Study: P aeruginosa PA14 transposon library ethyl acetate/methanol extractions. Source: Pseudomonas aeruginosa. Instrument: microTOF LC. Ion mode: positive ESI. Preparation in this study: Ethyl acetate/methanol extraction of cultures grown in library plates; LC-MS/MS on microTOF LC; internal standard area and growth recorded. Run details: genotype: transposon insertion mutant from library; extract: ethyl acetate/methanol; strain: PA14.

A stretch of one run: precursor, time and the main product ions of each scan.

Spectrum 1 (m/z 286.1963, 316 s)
strong (>30%): 175.063 186.056
medium (5-30%): 146.060 170.062 174.056 176.070 187.058 188.070 189.080 198.091 200.071 201.078 202.088 247.972 270.891
weak (<5%): 119.078 124.138 128.060 129.072 133.056 147.070 152.047 172.080 173.093 208.104 210.086 214.092 227.131 248.153 258.151 271.161

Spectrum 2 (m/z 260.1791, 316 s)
strong (>30%): 146.061 175.060 176.066 188.080
medium (5-30%): 136.080 144.045 147.075 156.090 159.063 161.042 174.059 186.091 187.058 201.247 258.150

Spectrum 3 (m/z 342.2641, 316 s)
strong (>30%): 158.063 159.075 162.063 172.077 177.082 197.086 200.083 296.293 340.223
medium (5-30%): 109.106 122.108 147.051 171.061 175.069 186.056 188.079 189.086 193.183 198.091 201.076 228.131 229.158 237.113 238.135 240.155 242.165 245.120 253.117 257.231 268.160 284.184 285.055 324.228 325.228

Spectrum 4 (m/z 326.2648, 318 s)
strong (>30%): 172.078 198.093 324.234
medium (5-30%): 159.070 160.076 168.081 173.083 183.072 184.078 185.082 186.092 190.033 197.087 199.099 200.105 225.112 226.123
weak (<5%): 145.059 146.060 158.055 161.076 169.083 170.067 171.069 174.092 180.054 182.095 195.039 212.109 214.120 242.155 255.169 257.169 270.185 285.227

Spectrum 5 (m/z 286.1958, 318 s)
strong (>30%): 175.064 186.056 188.074
medium (5-30%): 128.053 146.065 147.070 148.081 162.063 171.103 173.076 174.058 176.074 185.084 187.061 189.076 192.068 199.101 200.076 202.089 203.087 205.090 206.095 207.081 214.124 216.106 234.119 244.172 247.149 259.156 284.328
weak (<5%): 186.204 201.084 208.150 231.134

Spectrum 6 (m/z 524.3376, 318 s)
strong (>30%): 211.132 357.188 381.263
medium (5-30%): 85.035 135.115 153.128 164.089 167.001 171.139 173.017 187.062 203.027 203.097 212.132 215.039 227.025 239.119 246.108 263.051 285.163 287.116 305.133 317.136 331.151 337.210
weak (<5%): 98.069 129.007 143.006 154.129 185.023 245.048 268.170 307.134 340.213 347.125 409.178

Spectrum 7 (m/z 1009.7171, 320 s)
strong (>30%): 153.129 171.141 189.151
medium (5-30%): 135.119 154.133 172.141 239.093 293.125 341.268 359.279
weak (<5%): 111.051 147.065 171.067 190.156 257.103 275.113 294.129 342.276 360.279

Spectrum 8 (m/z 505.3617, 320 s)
strong (>30%): 135.119 153.130 171.141
medium (5-30%): 95.088 97.064 107.088 109.104 111.116 154.132 172.148
weak (<5%): 69.072 85.030 93.072 98.067 108.090 115.079 125.098 129.062 136.123 143.113 189.151

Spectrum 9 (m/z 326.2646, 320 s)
strong (>30%): 159.072 172.079 184.078 198.093 210.088 271.111 324.236
medium (5-30%): 145.056 153.134 160.081 173.078 181.048 190.042 193.041 196.090 199.101 208.123 212.142 214.124 225.118 322.348

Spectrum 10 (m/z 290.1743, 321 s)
strong (>30%): 175.066 288.197
medium (5-30%): 146.056 147.076 153.023 157.039 173.084 176.066 186.065 188.068 189.081 189.147 215.132
weak (<5%): 148.073 161.803 174.058 176.997 187.066 200.109 202.089 209.089 221.100 227.092 264.146

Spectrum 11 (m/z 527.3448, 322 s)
strong (>30%): 211.130 357.188 381.258
medium (5-30%): 87.037 153.133 167.033 169.046 173.017 183.060 187.057 198.094 209.079 212.132 235.173 244.161 260.151 263.058 267.168 270.198 285.119 301.135 302.144 307.128 311.286 323.252 324.330 329.134 358.200 359.185 382.255 384.263 419.456 481.305 506.259 507.292 525.308

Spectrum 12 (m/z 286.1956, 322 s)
strong (>30%): 175.063 186.053 187.055
medium (5-30%): 145.063 146.058 147.066 148.073 174.049 176.066 178.969 188.071 189.073 201.087 229.132 240.135 284.215
weak (<5%): 164.032 184.070 191.071 199.091 202.084 214.123 235.124 268.169 284.334
